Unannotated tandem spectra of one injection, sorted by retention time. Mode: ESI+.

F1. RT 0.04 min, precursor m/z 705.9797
       mz  Relative
===================
 602.0237      2425
 622.0191       445
 644.0110      9999
 645.0150      1086
 705.9780      3105

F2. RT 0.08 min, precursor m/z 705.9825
       mz  Relative
===================
 602.0226      2348
 622.0286       742
 644.0101      9999
 645.0098      1656
 646.0149       473
 685.9756       597
 705.9822      3198

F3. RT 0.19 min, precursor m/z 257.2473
       mz  Relative
===================
  84.9593      3274
 112.9209       433
 140.9164      6533
 158.9272      9999
 170.9269      1361
 176.9377      2326
 186.9221      2203
 194.9495       696
 198.9393       771
 204.9323       518
 214.9164      2654
 216.9509       793
 232.9270      1166
 250.9377       736

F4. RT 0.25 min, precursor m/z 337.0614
       mz  Relative
===================
 132.0027      4834
 138.0523      1128
 146.0184      3816
 160.0338      1117
 175.0447      2121
 178.0078      2407
 203.0756      3476
 204.0237      7524
 217.0539       948
 221.0505       986
 233.0503      2095
 261.0457      1404
 279.0560      7587
 337.0616      9999

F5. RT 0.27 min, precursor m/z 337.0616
       mz  Relative
===================
 132.0025      4892
 138.0526      1154
 146.0190      3571
 160.0336      1027
 175.0444      1860
 178.0081      2217
 189.0603       981
 203.0767      2881
 204.0234      6620
 233.0504      2464
 247.0656       998
 261.0464      1511
 279.0560      7143
 337.0616      9999

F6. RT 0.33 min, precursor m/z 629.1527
       mz  Relative
===================
 160.0611       673
 204.0604       346
 258.9781       396
 280.9637       319
 315.0815      1420
 331.0452       975
 337.0618      9999
 338.0643      1592

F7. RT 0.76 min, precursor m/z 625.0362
       mz  Relative
===================
 477.9888       419
 540.0063      1136
 558.0158       367
 622.0286      9999
 623.0312      1808

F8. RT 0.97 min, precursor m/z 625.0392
       mz  Relative
===================
 477.9897       418
 540.0060      1145
 558.0169       401
 622.0289      9999
 623.0319      1780

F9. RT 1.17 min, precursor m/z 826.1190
       mz  Relative
===================
 188.0702      3398
 189.0737       386
 205.0972      1528
 622.0286      9999
 623.0319      1478

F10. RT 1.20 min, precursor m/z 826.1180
       mz  Relative
===================
 188.0702      3149
 189.0721       439
 205.0969      1625
 622.0293      9999
 623.0334      1330

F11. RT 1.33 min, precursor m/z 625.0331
       mz  Relative
===================
 477.9890       446
 540.0056      1110
 558.0161       372
 622.0288      9999
 623.0314      1875

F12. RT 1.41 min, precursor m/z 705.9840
       mz  Relative
===================
 602.0210      2412
 644.0079      9999
 645.0143      1991
 646.0132       523
 685.9702       584
 705.9767      4116

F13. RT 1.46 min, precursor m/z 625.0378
       mz  Relative
===================
 477.9898       462
 540.0060      1171
 558.0172       394
 622.0289      9999
 623.0323      1813

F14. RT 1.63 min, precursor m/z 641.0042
       mz  Relative
===================
 297.4850      2285
 602.0205      9999
 619.9677      2612

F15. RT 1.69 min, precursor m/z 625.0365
       mz  Relative
===================
 477.9893       438
 540.0060      1121
 558.0162       337
 622.0290      9999
 623.0324      1800

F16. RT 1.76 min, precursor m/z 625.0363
       mz  Relative
===================
 477.9892       453
 540.0068      1160
 558.0163       381
 622.0289      9999
 623.0317      1857

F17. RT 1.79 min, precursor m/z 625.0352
       mz  Relative
===================
 477.9894       420
 540.0060      1080
 558.0156       330
 622.0287      9999
 623.0316      1758

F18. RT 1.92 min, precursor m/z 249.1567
       mz  Relative
===================
 115.0543       437
 118.0653      4768
 119.0704       458
 142.0657       929
 143.0722      1388
 144.0795      3215
 146.0594      9999
 147.0626      1144
 170.0598      1388
 188.0701      3127
 189.0730       792
 249.1560      2085

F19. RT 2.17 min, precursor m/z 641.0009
       mz  Relative
===================
 313.2076      2978
 602.0199      9999

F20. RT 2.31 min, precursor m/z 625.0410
       mz  Relative
===================
 477.9896       455
 540.0060      1222
 558.0161       408
 622.0287      9999
 623.0323      1839

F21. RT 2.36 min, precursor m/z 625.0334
       mz  Relative
===================
 477.9900       425
 540.0067      1131
 558.0164       310
 622.0291      9999
 623.0323      1771

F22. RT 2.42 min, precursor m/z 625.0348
       mz  Relative
===================
 477.9891       409
 540.0060      1050
 558.0168       378
 622.0291      9999
 623.0319      1841

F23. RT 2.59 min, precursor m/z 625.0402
       mz  Relative
===================
 477.9895       442
 540.0059      1119
 558.0174       348
 622.0288      9999
 623.0320      1821

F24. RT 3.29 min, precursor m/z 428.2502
       mz  Relative
===================
 110.0703       632
 156.0760       342
 277.1894       797
 278.1929       368
 322.2111      3711
 323.0619       391
 323.2147       872
 368.2171      9999
 369.2185      1777
 370.2253       545

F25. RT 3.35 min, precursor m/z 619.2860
       mz  Relative
===================
 289.9440       605
 290.9282       497
 331.9519       914
 351.9593       833
 393.9713      2158
 413.9778      1322
 415.9721      1302
 455.9873      1915
 457.9849       648
 475.9932      1979
 477.9894      3557
 540.0057      9999
 541.0080       955
 558.0168      3081

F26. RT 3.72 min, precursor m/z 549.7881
       mz  Relative
===================
 110.0716      9999
 159.0906      3535
 175.1195      2690
 216.1052       740
 271.1765      1042
 279.1254       892
 288.1306       657
 296.1487      3044
 297.1593       777
 316.1293       787
 324.1447      2575
 481.2619      1549
 488.3203       798
 549.7850      2544

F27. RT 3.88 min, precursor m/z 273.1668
       mz  Relative
===================
 235.1446       522
 271.1501      1405
 273.1672      9999

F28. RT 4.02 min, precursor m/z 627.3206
       mz  Relative
===================
 333.9556       336
 540.0060       318
 542.0123      1171
 560.0224       608
 569.3165       327
 622.0288       428
 623.0298       422
 624.0328      9999
 625.0394      2489
 627.3162      6874

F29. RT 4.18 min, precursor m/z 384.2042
       mz  Relative
===================
 133.0840       598
 192.1375       598
 313.2028       475
 384.2043      9999

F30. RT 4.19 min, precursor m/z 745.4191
       mz  Relative
===================
 705.9774        92
 745.4204      9999

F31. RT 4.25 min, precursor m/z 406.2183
       mz  Relative
===================
 100.9895       525
 246.1835       426
 264.1891       492
 381.6926       608
 403.2096       531
 404.7013       431
 406.2171      9999

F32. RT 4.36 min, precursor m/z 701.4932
       mz  Relative
===================
 644.0120      3122
 645.0159       351
 701.4940      9999

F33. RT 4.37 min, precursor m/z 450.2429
       mz  Relative
===================
  89.0588       408
 173.1319       392
 211.0629       475
 217.0806      1291
 240.1123       424
 272.1982       398
 436.2712       532
 450.2436      9999

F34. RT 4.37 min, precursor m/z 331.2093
       mz  Relative
===================
 176.8924       174
 211.0712       217
 212.1037       163
 217.0807       174
 218.0740       183
 227.1186       501
 240.0891       580
 255.1115      2600
 256.1148       213
 301.1156       372
 329.1947       754
 331.2093      9999

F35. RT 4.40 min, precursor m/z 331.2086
       mz  Relative
===================
 227.1168       263
 229.0706       393
 247.0843       386
 255.1130       331
 268.1035       250
 329.1956      1042
 331.2102      9999

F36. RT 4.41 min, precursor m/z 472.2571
       mz  Relative
===================
  89.0599       388
 133.0849       293
 469.2072       123
 469.2489       513
 469.7493       263
 470.2537       147
 472.2565      9999

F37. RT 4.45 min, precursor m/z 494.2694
       mz  Relative
===================
  89.0590       300
 133.0854       327
 144.0776       165
 177.1108       140
 332.2183       130
 333.2257       124
 464.2677       127
 491.1617       401
 491.2574       303
 491.7573       329
 492.2668       155
 492.2973       287
 492.3369       224
 494.2704      9999

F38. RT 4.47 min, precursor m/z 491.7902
       mz  Relative
===================
  89.0574       323
 133.0858       632
 164.9173       338
 218.0955       378
 332.2298       375
 453.1820       591
 454.1955       353
 455.1835       319
 464.2681       536
 489.1631      9999
 490.1685      2619

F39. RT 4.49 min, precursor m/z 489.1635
       mz  Relative
===================
  87.0441       557
 133.0868       557
 349.0254      1050
 367.0336       575
 387.0557       616
 451.1382       457
 453.1769      1654
 454.1886       551
 489.1620      9999

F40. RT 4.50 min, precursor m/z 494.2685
       mz  Relative
===================
  89.0579      4143
 133.0855      3982
 300.1937      2954
 332.2206      9945
 333.2234      1549
 491.1573      9999
 492.1729      2414
 492.2896      3134
 494.2673      3891

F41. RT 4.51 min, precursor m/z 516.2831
       mz  Relative
===================
 133.0840      1214
 191.0769       504
 513.2626       843
 513.7778       571
 516.2833      9999

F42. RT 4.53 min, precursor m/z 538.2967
       mz  Relative
===================
  89.0577       142
 133.0856       136
 177.1097        90
 535.2881       242
 535.7897       221
 538.2950      9999

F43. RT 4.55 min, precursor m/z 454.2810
       mz  Relative
===================
  64.9769       379
 272.1958       509
 274.2178       344
 290.2109      6269
 291.2175      1304
 308.2290       714
 309.2265       473
 436.2710      1236
 437.2736       620
 454.2805      9999

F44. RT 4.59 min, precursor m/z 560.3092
       mz  Relative
===================
  89.0580       317
 199.0201       470
 387.2150       643
 560.3087      9999

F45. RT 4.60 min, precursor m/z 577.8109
       mz  Relative
===================
  89.0593      4033
 133.0845      5927
 144.0742      6977
 166.0912      3305
 188.1020      3427
 322.2095      4436
 536.2811      4314
 575.3192      9999
 575.8185      4516

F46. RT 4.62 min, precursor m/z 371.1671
       mz  Relative
===================
 120.9783       809
 270.9680       457
 313.9452       473
 316.1542       410
 331.9551       548
 371.1676      9999

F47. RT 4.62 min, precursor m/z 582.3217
       mz  Relative
===================
 144.0749       341
 558.0167       384
 579.3182       359
 582.3225      9999

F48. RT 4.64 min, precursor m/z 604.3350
       mz  Relative
===================
 133.0887       164
 166.0875       280
 604.3363      9999

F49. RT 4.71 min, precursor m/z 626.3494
       mz  Relative
===================
 477.9899       307
 541.0089      1047
 559.0198       317
 622.0294       486
 623.0324      9999
 624.0338      2763

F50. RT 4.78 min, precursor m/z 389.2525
       mz  Relative
===================
 154.1212      1089
 155.1264       335
 172.1318       521
 227.1250       300
 326.2313       308
 333.2206       974
 351.2267       395
 389.2522      9999

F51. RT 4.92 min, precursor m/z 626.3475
       mz  Relative
===================
 478.9916       453
 541.0083      1126
 559.0222       333
 622.0269       385
 623.0318      9999
 624.0336      2846

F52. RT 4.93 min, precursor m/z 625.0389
       mz  Relative
===================
 477.9901       396
 540.0067      1154
 558.0169       365
 622.0289      9999
 623.0314      1852

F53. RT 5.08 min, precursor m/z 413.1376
       mz  Relative
===================
 142.9382      9999
 156.1329       348
 157.0959       554
 159.1199       365
 174.1452       455
 197.1333      1066
 198.1370       369
 213.1633       939
 214.1660       369
 253.1958      1522
 254.1936       627
 411.2033       312

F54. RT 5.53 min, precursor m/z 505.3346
       mz  Relative
===================
  84.9594       220
 387.2705       220
 468.3102       431
 486.3214      4202
 487.3191       809
 488.3351       260
 502.3125       289
 502.3488       283
 503.2549       295
 505.3352      9999

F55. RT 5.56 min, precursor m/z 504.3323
       mz  Relative
===================
 486.3208      8520
 501.3030      3745
 502.3101      3127
 504.3333      9999

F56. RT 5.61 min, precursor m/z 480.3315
       mz  Relative
===================
 288.2690       682
 316.2641      7089
 317.2681       893
 334.2743       539
 480.3312      9999

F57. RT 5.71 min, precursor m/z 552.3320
       mz  Relative
===================
 375.1574       363
 404.2806       490
 455.2704       498
 534.3225      3921
 535.3330      1870
 536.3188       561
 552.3335      9999

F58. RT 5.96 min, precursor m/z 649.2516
       mz  Relative
===================
 299.1403      9999
 300.1433      1781
 301.1194       570
 326.1255       580
 327.1321       435
 428.1522       312
 429.1582       417
 622.0389       319
 649.2537      1009

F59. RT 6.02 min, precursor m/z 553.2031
       mz  Relative
===================
 221.0048       944
 331.1633      1599
 332.1691       320
 377.1707      9999
 378.1751      1583
 507.1934       928
 508.1943       384
 550.3360       544
 553.2035      4726

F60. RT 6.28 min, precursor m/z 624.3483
       mz  Relative
===================
 475.9944       313
 477.9892       500
 540.0070      1258
 558.0168       429
 622.0286      9999

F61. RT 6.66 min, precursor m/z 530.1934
       mz  Relative
===================
 162.0895      1078
 189.1017       416
 190.0833      1040
 295.1099       782
 323.1060       438
 341.1139      9999
 342.1146      2588
 409.1377       723
 443.1718       432
 471.1598       443
 512.1783       991
 530.1945      1188

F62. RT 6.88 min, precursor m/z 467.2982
       mz  Relative
===================
 465.2815      2093
 467.2973      9999

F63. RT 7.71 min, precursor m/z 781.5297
       mz  Relative
===================
 781.5296      9999

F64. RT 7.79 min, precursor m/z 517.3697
       mz  Relative
===================
 343.2198       411
 440.2155       223
 446.2332      1039
 447.2657       130
 517.3715      9999

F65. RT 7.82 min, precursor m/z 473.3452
       mz  Relative
===================
 123.1197       218
 140.0370      4502
 142.0328       318
 231.0821       470
 473.3448      9999

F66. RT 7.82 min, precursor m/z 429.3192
       mz  Relative
===================
 311.2975       280
 371.1883       293
 427.2608       261
 429.3178      9999

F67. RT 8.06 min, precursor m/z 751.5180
       mz  Relative
===================
 751.5184      9999

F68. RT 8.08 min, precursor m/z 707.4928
       mz  Relative
===================
  80.9495        61
 707.4924      9999

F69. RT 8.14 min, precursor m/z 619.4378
       mz  Relative
===================
 289.9427       622
 331.9538       914
 351.9599       798
 393.9699      2004
 413.9761      1278
 415.9722      1284
 455.9875      1742
 457.9839       573
 475.9930      2116
 477.9893      3322
 540.0059      9999
 541.0076       901
 558.0180      3093
 619.4388      4065

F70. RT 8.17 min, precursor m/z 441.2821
       mz  Relative
===================
 441.2805      9999

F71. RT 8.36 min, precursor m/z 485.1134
       mz  Relative
===================
  82.9442       406
 135.1145       377
 147.1152       475
 153.1276      1265
 171.1437       418
 263.0452      3078
 264.0537       515
 319.1094      6240
 320.1096      1034
 375.1732      9999
 376.1734      1269
 431.2328      1167
 451.3091       535
 485.1109      4355

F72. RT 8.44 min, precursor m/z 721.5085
       mz  Relative
===================
 371.2509       207
 721.5073      9999

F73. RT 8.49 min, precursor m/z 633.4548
       mz  Relative
===================
 633.3552       194
 633.4547      9999

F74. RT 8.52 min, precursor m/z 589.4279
       mz  Relative
===================
 519.2617       433
 553.3416       356
 558.0209       516
 587.5431       665
 589.4282      9999

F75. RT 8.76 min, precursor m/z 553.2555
       mz  Relative
===================
 134.9978       371
 199.1317       397
 361.2336       773
 419.1801       521
 471.3652      1631
 550.5768       350
 550.6309      5771
 551.6305      2998
 553.2567      9999

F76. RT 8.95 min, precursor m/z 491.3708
       mz  Relative
===================
 138.9022       288
 179.0699       450
 211.1290       376
 321.2417       474
 349.2283       362
 489.3555      1592
 491.3702      9999

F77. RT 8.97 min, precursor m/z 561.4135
       mz  Relative
===================
 107.0837       213
 282.2767       233
 301.2123       268
 310.3086       588
 337.2342       413
 339.2608       213
 559.2576       238
 559.4183      6943
 561.4136      9999

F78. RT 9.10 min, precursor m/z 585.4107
       mz  Relative
===================
 107.0885       528
 361.2336      9999
 362.2345      2477
 475.9890       502
 558.0214      1182
 585.4111      2041

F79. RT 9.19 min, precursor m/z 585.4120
       mz  Relative
===================
 184.8871       510
 287.1586       542
 361.2331      9999
 362.2358      1581
 558.0207      1144
 583.5472       776
 585.4081      1494

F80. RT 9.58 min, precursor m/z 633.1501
       mz  Relative
===================
 223.0658       182
 225.0603       234
 269.0010       192
 285.0096       179
 286.0096       172
 287.0047       331
 299.0656       197
 355.0688       329
 356.0720       278
 357.0688       719
 358.0641       223
 431.0826       159
 631.4749       209
 633.1503      9999

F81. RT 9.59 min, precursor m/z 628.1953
       mz  Relative
===================
 223.0627      4802
 224.0658      1235
 225.0447      1830
 266.9987      1875
 281.0508      2607
 285.0093      2514
 299.0618      2990
 355.0689      9999
 356.0706      3337
 357.0671      2278
 359.0282      1443
 371.0998      2121
 372.1027      1062
 429.0905      1100

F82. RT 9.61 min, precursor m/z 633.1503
       mz  Relative
===================
 184.8880       416
 223.0632       301
 225.0635       430
 242.8474       340
 268.9968       385
 283.0558       259
 287.0056       217
 301.0619       377
 355.0689       301
 357.0663       596
 631.4726       666
 633.1485      9999

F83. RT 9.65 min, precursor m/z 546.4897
       mz  Relative
===================
 184.8900      2208
 196.8716       978
 242.8486      1769
 298.3460      1593
 528.4791      3877
 529.4901      1443
 543.4015      2749
 544.4055      1744
 546.4926      9999

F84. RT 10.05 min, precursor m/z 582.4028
       mz  Relative
===================
  80.9484       580
 184.8857       547
 242.8474       372
 284.8156       834
 299.1456       391
 558.0194       684
 582.4011      9999

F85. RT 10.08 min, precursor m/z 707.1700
       mz  Relative
===================
 223.0638       227
 224.0661       181
 285.0091       177
 287.0078       170
 300.0645       188
 355.0698       532
 356.0695       397
 357.0668       710
 358.0652       238
 359.0291       171
 361.0236       277
 373.0993       181
 431.0868       279
 707.1689      9999

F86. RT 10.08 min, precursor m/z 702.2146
       mz  Relative
===================
 223.0634      3894
 225.0444      1108
 266.9983      1416
 281.0506      1520
 285.0092      2004
 299.0620      2744
 341.0167      2160
 355.0697      9999
 356.0717      2680
 357.0674      1749
 359.0274      2622
 360.0286      1290
 371.1014      2479
 429.0892      2340

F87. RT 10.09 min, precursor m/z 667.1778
       mz  Relative
===================
 147.0656      3181
 149.0453      2788
 221.0837      3598
 225.0438      2895
 239.0934      3056
 285.0076      2246
 341.0169      9999
 342.0205      3469
 343.0146      2333
 355.0702      5302
 359.0280      9252
 360.0280      4018
 361.0262      2178
 429.0883      5014

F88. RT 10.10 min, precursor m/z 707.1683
       mz  Relative
===================
 223.0642       643
 225.0590       310
 281.0458       226
 283.0501       299
 285.0130       413
 297.0836       328
 301.0544       295
 343.0126       254
 355.0643       500
 356.0678       433
 357.0681       805
 358.0696       258
 371.1057       235
 707.1696      9999

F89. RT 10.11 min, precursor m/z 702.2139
       mz  Relative
===================
 149.0447      2145
 223.0628      4560
 225.0451      1445
 266.9985      1374
 281.0498      3127
 285.0094      2756
 299.0608      3435
 341.0182      2595
 355.0697      9999
 356.0723      3706
 357.0666      2023
 359.0268      3435
 429.0887      3032
 445.1184      1361

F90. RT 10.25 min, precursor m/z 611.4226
       mz  Relative
===================
  80.9487       862
 107.0838       360
 184.8908       392
 283.2607       666
 342.7750       406
 356.0688       356
 609.3530       561
 611.4238      9999

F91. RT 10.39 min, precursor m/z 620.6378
       mz  Relative
===================
 269.9368       452
 289.9427       597
 331.9548      1181
 351.9596       684
 393.9710      1949
 413.9773      1194
 415.9725      1271
 455.9875      1815
 457.9849       638
 475.9954      2192
 477.9900      3679
 540.0062      9999
 541.0092      1105
 558.0163      2827

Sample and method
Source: Homo sapiens
Mass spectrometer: maXis
Study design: Untargeted metabolomics of human fecal and plasma samples, a subset of two larger datasets, matched between the two sample types.
Preparation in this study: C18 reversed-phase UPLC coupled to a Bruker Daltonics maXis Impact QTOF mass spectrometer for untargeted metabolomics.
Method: C18 RP-UPLC, Bruker maXis Impact
Data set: ONR Fecal match - ONR Plasma match
Keywords: human feces, human plasma
